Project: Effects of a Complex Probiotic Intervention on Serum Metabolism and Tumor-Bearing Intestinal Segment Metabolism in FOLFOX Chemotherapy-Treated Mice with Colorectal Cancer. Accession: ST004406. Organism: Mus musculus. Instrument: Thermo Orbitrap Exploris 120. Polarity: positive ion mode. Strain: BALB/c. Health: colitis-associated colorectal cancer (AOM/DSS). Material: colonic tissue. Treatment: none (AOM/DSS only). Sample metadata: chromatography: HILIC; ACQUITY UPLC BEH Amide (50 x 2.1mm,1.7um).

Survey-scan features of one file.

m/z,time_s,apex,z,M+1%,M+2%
263.200,26,7.6e5,-,-,-
284.331,26,6.3e5,-,-,-
89.071,26,5.2e5,-,-,-
382.295,26,4.1e5,-,-,-
260.257,26,4.1e5,-,-,-
507.270,26,3.9e5,-,-,-
486.290,26,3.8e5,-,-,-
358.243,26,3.6e5,-,-,-
314.207,27,3.7e6,1,13,-
301.119,27,3.2e6,-,-,-
212.149,27,2.8e6,-,-,-
246.242,27,2.7e6,-,-,-
700.572,27,2.0e6,-,-,-
768.552,27,1.8e6,-,-,-
796.584,27,1.4e6,1,66,-
334.143,27,1.4e6,-,-,-
182.092,27,1.1e6,-,-,-
353.232,27,1.0e6,-,-,-
504.337,27,9.2e5,-,-,-
206.066,27,9.1e5,-,-,-
792.548,27,8.8e5,-,-,-
770.565,27,8.4e5,-,-,-
422.290,27,7.8e5,-,-,-
368.352,27,7.3e5,-,-,-
89.060,27,7.0e5,-,-,-
369.223,27,6.8e5,-,-,-
794.562,27,6.5e5,-,-,-
754.573,27,5.6e5,-,-,-
324.155,27,5.2e5,-,-,-
454.363,27,5.2e5,-,-,-
332.163,27,4.5e5,-,-,-
133.086,27,4.5e5,-,-,-
399.215,27,3.6e5,-,-,-
279.137,28,4.0e6,1,15,-
151.096,28,3.6e6,-,-,-
149.074,28,3.6e6,-,-,-
363.082,28,3.5e6,1,16,-
284.206,28,2.7e6,1,15,-
256.175,28,2.6e6,1,13,-
437.302,28,2.6e6,1,29,-
124.052,28,2.2e6,-,-,-
304.186,28,1.9e6,1,17,-
277.104,28,1.8e6,-,-,-
173.078,28,1.8e6,-,-,-
286.310,28,1.3e6,-,-,-
317.093,28,1.1e6,-,-,-
279.097,28,1.1e6,-,-,-
439.318,28,1.0e6,-,-,-
342.336,28,9.3e5,1,25,-
308.160,28,9.2e5,-,-,-
168.123,28,8.9e5,-,-,-
373.244,28,8.0e5,-,-,-
224.076,28,7.8e5,-,-,-
313.237,28,7.2e5,-,-,-
482.360,28,7.0e5,-,-,-
394.258,28,6.2e5,-,-,-
548.363,28,5.9e5,-,-,-
336.167,28,5.7e5,-,-,-
218.092,28,4.6e5,-,-,-
285.098,28,4.3e5,-,-,-
379.200,28,3.5e5,-,-,-
300.191,28,2.2e6,1,16,-
102.055,28,1.8e6,-,-,-
318.148,28,1.3e6,-,-,-
375.214,28,8.9e5,-,-,-
344.217,28,7.8e5,-,-,-
391.187,28,6.9e5,-,-,-
321.130,28,6.5e5,-,-,-
355.207,28,5.7e5,-,-,-
179.081,28,5.6e5,-,-,-
278.116,28,5.4e5,-,-,-
527.333,28,4.7e5,-,-,-
433.268,28,3.7e5,-,-,-
340.321,28,3.7e5,-,-,-
297.242,28,3.5e5,-,-,-
300.202,29,3.4e6,1,14,-
411.287,29,3.0e6,1,22,-
283.175,29,2.9e6,1,13,-
370.258,29,2.9e6,1,23,-
290.171,29,1.4e6,-,-,-
304.150,29,9.5e5,-,-,-
305.157,29,5.5e5,-,-,-
592.391,29,5.2e5,-,-,-
571.372,29,3.3e5,-,-,-
238.164,29,3.1e5,-,-,-
446.295,29,3.0e5,-,-,-
130.086,29,3.1e6,-,-,-
235.128,29,3.1e6,1,10,-
280.165,29,2.1e6,1,13,-
513.317,29,2.1e6,1,28,-
218.211,29,1.9e6,-,-,-
131.118,29,1.7e6,-,-,-
328.321,29,9.7e5,-,-,-
257.089,29,9.5e5,-,-,-
349.208,29,9.1e5,-,-,-
395.192,29,9.1e5,-,-,-
456.345,29,7.2e5,-,-,-
273.063,29,7.0e5,-,-,-
286.140,29,6.1e5,-,-,-
206.138,29,5.7e5,-,-,-
196.144,29,5.6e5,-,-,-
217.118,29,5.5e5,-,-,-
184.108,29,4.7e5,-,-,-
102.091,29,4.4e5,-,-,-
126.055,29,3.6e5,-,-,-
108.055,30,3.5e6,-,-,-
227.175,30,2.4e6,1,13,-
290.269,30,2.1e6,1,20,-
335.221,30,1.6e6,1,20,-
317.211,30,1.4e6,1,23,-
246.152,30,1.3e6,-,-,-
327.201,30,1.2e6,-,-,-
155.081,30,1.1e6,-,-,-
352.248,30,1.0e6,-,-,-
129.066,30,9.4e5,-,-,-
162.055,30,9.1e5,-,-,-
211.107,30,7.2e5,-,-,-
214.155,30,6.3e5,-,-,-
113.071,30,4.7e5,-,-,-
257.149,30,4.5e5,-,-,-
495.304,30,4.1e5,-,-,-
157.097,30,4.0e5,-,-,-
359.229,30,3.8e5,-,-,-
365.157,30,3.6e5,-,-,-
262.237,30,3.5e5,-,-,-
101.071,30,3.4e5,-,-,-
636.417,30,3.2e5,-,-,-
250.956,30,3.2e5,-,-,-
81.045,30,3.1e5,-,-,-
224.091,30,3.1e5,-,-,-
299.200,30,3.0e5,-,-,-
86.060,31,1.9e6,-,-,-
380.279,31,1.3e6,1,25,-
364.186,31,6.9e5,-,-,-
581.239,31,6.1e5,-,-,-
256.165,31,5.1e5,-,-,-
163.123,31,4.3e5,-,-,-
296.099,31,3.8e5,-,-,-
103.131,31,3.2e5,-,-,-
298.274,31,1.3e6,1,19,-
296.135,31,7.7e5,-,-,-
280.263,31,5.7e5,-,-,-
320.269,31,5.3e5,-,-,-
334.197,31,4.7e5,-,-,-
405.216,31,3.5e5,-,-,-
409.183,31,3.4e5,-,-,-
310.139,32,7.3e5,-,-,-
281.106,32,5.9e5,-,-,-
470.384,32,5.8e5,-,-,-
124.042,32,5.2e5,-,-,-
350.087,32,4.8e5,-,-,-
406.294,32,4.3e5,-,-,-
398.290,33,3.8e6,-,-,-
716.565,33,2.6e6,1,44,-
145.097,33,2.0e6,-,-,-
330.202,33,1.9e6,-,-,-
292.132,33,1.5e6,-,-,-
426.321,33,1.3e6,-,-,-
165.051,33,1.2e6,-,-,-
184.133,33,1.1e6,-,-,-
286.176,33,8.2e5,-,-,-
110.071,33,8.1e5,-,-,-
276.155,33,7.6e5,-,-,-
181.028,33,6.4e5,-,-,-
104.107,33,5.9e5,-,-,-
140.002,33,5.1e5,-,-,-
438.284,33,4.7e5,-,-,-
310.249,33,4.6e5,-,-,-
310.274,33,4.4e5,-,-,-
360.256,33,4.2e5,-,-,-
85.076,33,4.2e5,-,-,-
239.114,33,4.2e5,-,-,-
140.118,33,3.8e5,-,-,-
114.091,33,3.6e5,-,-,-
410.253,33,3.6e5,-,-,-
70.065,33,3.5e5,-,-,-
296.233,33,3.5e5,-,-,-
260.160,33,4.0e6,-,-,-
476.306,33,3.9e6,1,26,-
182.128,33,2.6e6,-,-,-
214.253,33,2.5e6,1,16,-
231.134,33,2.5e6,1,16,-
175.144,33,2.0e6,-,-,-
90.067,33,1.9e6,-,-,-
86.952,33,1.8e6,-,-,-
242.284,33,1.7e6,-,-,-
88.076,33,1.6e6,-,-,-
813.681,33,1.2e6,1,51,-
246.144,33,1.1e6,-,-,-
811.666,33,1.1e6,1,60,-
117.102,33,8.2e5,-,-,-
115.050,33,7.3e5,-,-,-
87.055,33,6.8e5,-,-,-
97.076,33,6.3e5,-,-,-
590.389,33,6.2e5,-,-,-
386.217,33,5.5e5,-,-,-
736.575,33,5.4e5,-,-,-
371.228,33,5.3e5,-,-,-
566.381,33,4.8e5,-,-,-
243.133,33,4.3e5,-,-,-
354.166,33,4.0e5,-,-,-
884.614,34,3.3e6,1,55,-
90.178,34,2.9e6,-,-,-
814.571,34,2.7e6,1,48,-
520.332,34,2.7e6,1,16,-
878.568,34,2.5e6,-,-,-
848.654,34,2.4e6,1,50,-
890.661,34,2.4e6,-,-,-
880.582,34,1.9e6,-,-,-
850.668,34,1.9e6,1,60,-
846.637,34,1.7e6,-,-,-
914.660,34,1.6e6,-,-,-
844.620,34,1.5e6,1,59,-
203.102,34,8.7e5,-,-,-
703.576,34,7.6e5,-,-,-
804.590,34,6.9e5,-,-,-
705.589,34,6.2e5,-,-,-
345.212,34,4.2e5,-,-,-
622.401,34,3.8e5,-,-,-
88.290,35,3.7e6,-,-,-
92.734,35,3.5e6,-,-,-
221.113,35,3.3e6,-,-,-
89.619,35,3.1e6,-,-,-
780.589,35,3.0e6,-,-,-
764.558,35,2.9e6,1,56,-
772.526,35,2.8e6,1,61,-
87.064,35,2.5e6,-,-,-
88.066,35,1.8e6,-,-,-
92.845,35,1.8e6,-,-,-
92.510,35,1.7e6,-,-,-
85.287,35,1.6e6,-,-,-
88.401,35,1.6e6,-,-,-
87.842,35,1.4e6,-,-,-
92.958,35,1.2e6,-,-,-
90.957,35,1.1e6,-,-,-
762.542,35,9.4e5,-,-,-
88.177,35,8.7e5,-,-,-
800.556,35,8.4e5,-,-,-
92.621,35,8.1e5,-,-,-
92.286,35,7.7e5,-,-,-
870.540,35,7.1e5,-,-,-
93.069,35,6.4e5,-,-,-
848.555,35,3.5e6,1,55,24
89.955,35,3.0e6,-,-,-
360.362,35,2.9e6,1,22,-
828.550,35,1.9e6,1,63,-
846.539,35,1.8e6,1,61,-
824.612,35,1.7e6,1,52,-
90.290,35,1.4e6,-,-,-
564.358,35,9.8e5,-,-,-
746.511,35,9.6e5,1,50,-
83.394,35,8.8e5,-,-,-
380.330,35,7.6e5,-,-,-
83.170,35,7.4e5,-,-,-
93.182,35,4.8e5,-,-,-
83.506,35,3.7e5,-,-,-
83.618,35,3.7e5,-,-,-
89.731,36,2.3e6,-,-,-
738.542,36,1.7e6,1,56,-
84.284,36,1.6e6,-,-,-
85.399,36,1.5e6,-,-,-
844.524,36,1.4e6,1,51,-
722.511,36,1.1e6,-,-,-
87.512,36,1.1e6,-,-,-
80.503,36,8.3e5,-,-,-
89.395,36,5.0e5,-,-,-
88.510,36,4.7e5,-,-,-
80.615,36,3.0e5,-,-,-
91.054,37,3.1e6,-,-,-
740.558,37,2.1e6,1,65,-
91.056,37,1.1e6,-,-,-
86.729,37,1.1e6,-,-,-
800.612,37,9.9e5,1,47,-
318.315,37,6.7e5,-,-,-
1113.892,37,6.5e5,-,-,-
195.644,37,3.9e5,-,-,-
90.403,37,3.7e5,-,-,-
84.397,37,3.9e6,-,-,-
87.288,37,2.7e6,-,-,-
822.537,37,2.0e6,1,55,-
87.512,37,2.0e6,-,-,-
790.535,37,1.9e6,1,55,-
824.553,37,1.3e6,1,47,-
1085.859,37,9.5e5,1,62,-
1087.872,37,7.7e5,-,-,-
338.260,37,7.1e5,-,-,-
1063.874,37,6.9e5,1,63,-
84.173,37,6.2e5,-,-,-
76.075,37,5.9e5,-,-,-
710.512,37,4.5e5,-,-,-
134.098,37,4.3e5,-,-,-
842.660,37,4.1e5,-,-,-
87.400,38,3.8e6,-,-,-
792.550,38,3.3e6,1,50,-
81.507,38,1.8e6,1,12,-
212.237,38,9.1e5,-,-,-
168.065,38,8.3e5,-,-,-
87.624,38,5.3e5,-,-,-
783.066,38,4.0e5,-,-,-
82.844,38,3.3e5,-,-,-
778.535,39,2.1e6,1,47,-
608.384,39,5.4e5,-,-,-
85.395,39,4.7e5,-,-,-
726.539,39,3.7e6,1,41,-
774.598,39,3.4e6,1,58,13
284.331,39,3.4e6,1,22,-
728.558,39,1.7e6,1,55,-
184.073,39,1.4e6,-,-,-
82.957,39,1.1e6,-,-,-
302.305,39,7.6e5,-,-,-
794.508,39,7.5e5,1,45,-
276.268,39,7.1e5,-,-,-
82.733,39,6.3e5,-,-,-
81.283,39,6.2e5,-,-,-
786.502,39,6.2e5,-,-,-
150.055,39,6.1e5,-,-,-
370.367,39,5.7e5,-,-,-
788.520,39,5.3e5,-,-,-
698.510,39,4.8e5,1,51,-
723.514,39,4.5e5,-,-,-
761.659,39,4.3e5,-,-,-
189.644,39,4.2e5,-,-,-
798.538,40,3.1e6,1,57,16
256.299,40,2.2e6,1,21,-
84.062,40,1.9e6,-,-,-
84.733,40,1.0e6,-,-,-
346.309,40,7.4e5,-,-,-
714.542,40,6.8e5,1,58,-
168.113,40,6.6e5,-,-,-
83.838,40,5.0e5,-,-,-
83.068,40,4.6e5,-,-,-
364.321,40,4.4e5,-,-,-
83.064,40,3.4e5,-,-,-
84.947,40,3.0e5,-,-,-
340.320,41,3.9e6,1,23,-
796.524,41,3.9e6,1,52,-
702.542,41,3.6e6,1,34,-
366.336,41,2.3e6,1,31,-
700.525,41,1.5e6,1,38,-
752.519,41,8.9e5,1,57,-
705.561,41,7.9e5,-,-,-
762.503,41,5.7e5,1,57,-
269.160,41,5.7e5,-,-,-
696.495,41,4.6e5,-,-,-
390.336,41,4.3e5,-,-,-
688.526,41,4.0e5,-,-,-
328.320,41,3.7e5,-,-,-
770.060,41,3.6e5,-,-,-
727.508,41,3.3e5,-,-,-
82.281,41,3.2e5,-,-,-
738.506,41,1.9e6,1,47,-
372.243,41,1.4e6,1,24,-
79.842,41,8.0e5,-,-,-
82.953,41,6.7e5,-,-,-
715.510,41,6.1e5,-,-,-
338.305,41,5.7e5,-,-,-
318.279,42,2.7e6,1,31,-
770.509,42,2.5e6,1,50,-
81.171,42,1.9e6,-,-,-
184.206,42,1.0e6,-,-,-
674.510,42,9.2e5,1,55,-
758.685,42,6.9e5,-,-,-
733.642,42,6.5e5,1,69,-
314.305,42,6.5e5,-,-,-
652.410,42,4.5e5,-,-,-
302.170,42,4.0e5,-,-,-
81.842,42,3.6e5,-,-,-
81.619,43,3.3e6,-,-,-
728.521,43,3.2e6,1,51,-
81.731,43,1.6e6,-,-,-
702.505,43,1.4e6,-,-,-
322.273,43,9.4e5,-,-,-
82.729,43,5.8e5,-,-,-
707.572,43,5.6e5,1,47,-
80.062,43,5.4e5,-,-,-
696.438,43,3.5e5,-,-,-
312.289,43,3.3e5,-,-,-
690.542,43,2.8e6,1,44,-
228.268,43,2.3e6,1,16,-
78.505,43,2.1e6,-,-,-
826.595,43,9.6e5,-,-,-
78.616,43,8.4e5,-,-,-
79.838,43,6.1e5,-,-,-
676.526,43,5.2e5,-,-,-
726.504,43,3.9e5,-,-,-
331.197,43,3.9e5,-,-,-
79.953,43,3.9e5,-,-,-
78.392,43,3.7e5,-,-,-
113.071,44,3.6e6,-,-,-
300.191,44,1.2e6,-,-,-
348.325,44,1.1e6,1,29,-
714.505,44,1.1e6,-,-,-
99.055,44,9.8e5,-,-,-
78.281,44,8.5e5,-,-,-
391.284,44,6.3e5,-,-,-
81.045,44,6.2e5,-,-,-
170.081,44,6.1e5,-,-,-
676.490,44,5.9e5,-,-,-
824.579,44,4.6e5,-,-,-
678.542,44,4.3e5,1,61,-
